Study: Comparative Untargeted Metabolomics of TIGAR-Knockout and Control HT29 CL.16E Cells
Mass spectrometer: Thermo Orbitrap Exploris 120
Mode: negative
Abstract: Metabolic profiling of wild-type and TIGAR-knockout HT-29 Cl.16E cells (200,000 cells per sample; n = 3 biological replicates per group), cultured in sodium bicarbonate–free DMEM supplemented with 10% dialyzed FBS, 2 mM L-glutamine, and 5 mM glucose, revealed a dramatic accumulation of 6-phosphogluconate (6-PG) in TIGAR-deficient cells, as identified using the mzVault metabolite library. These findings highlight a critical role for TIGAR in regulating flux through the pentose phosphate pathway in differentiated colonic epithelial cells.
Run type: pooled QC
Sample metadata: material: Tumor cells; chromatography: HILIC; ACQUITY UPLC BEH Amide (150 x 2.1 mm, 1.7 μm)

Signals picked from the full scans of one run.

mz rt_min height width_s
639.6661 1.76 1.2e5 5
1035.6776 1.76 1.2e5 12
934.2558 1.76 1.1e5 5
788.5001 1.77 3.0e5 37
806.5854 1.77 1.5e5 6
908.4484 1.77 1.5e5 9
927.3388 1.77 1.4e5 6
948.2496 1.77 1.4e5 10
710.4173 1.77 1.3e5 12
622.6649 1.77 1.2e5 12
815.5193 1.77 6.0e5 25
760.5135 1.77 1.8e5 14
848.4727 1.77 1.1e5 5
781.6736 1.78 1.9e5 23
621.9991 1.78 1.5e5 8
1012.6868 1.78 1.3e5 3
1016.3426 1.78 1.3e5 3
946.3373 1.79 1.4e5 5
865.5092 1.79 1.4e5 5
714.5084 1.79 1.3e5 5
817.5348 1.79 6.3e5 24
880.2548 1.79 1.3e5 2
944.3411 1.79 1.2e5 10
891.7541 1.79 1.2e5 3
432.1532 1.79 1.2e5 10
810.4945 1.79 1.1e5 13
863.5119 1.80 1.6e5 5
1017.6727 1.80 1.3e5 5
661.3290 1.80 1.3e5 5
900.4040 1.80 1.2e5 2
896.4933 1.80 1.9e5 26
748.3357 1.80 1.7e5 10
463.9873 1.80 1.3e5 4
497.1591 1.80 1.3e5 8
750.3332 1.80 1.2e5 5
786.6579 1.80 1.2e5 4
902.7629 1.80 1.1e5 4
586.6635 1.81 1.5e5 3
771.7520 1.81 1.4e5 3
849.2579 1.81 1.3e5 2
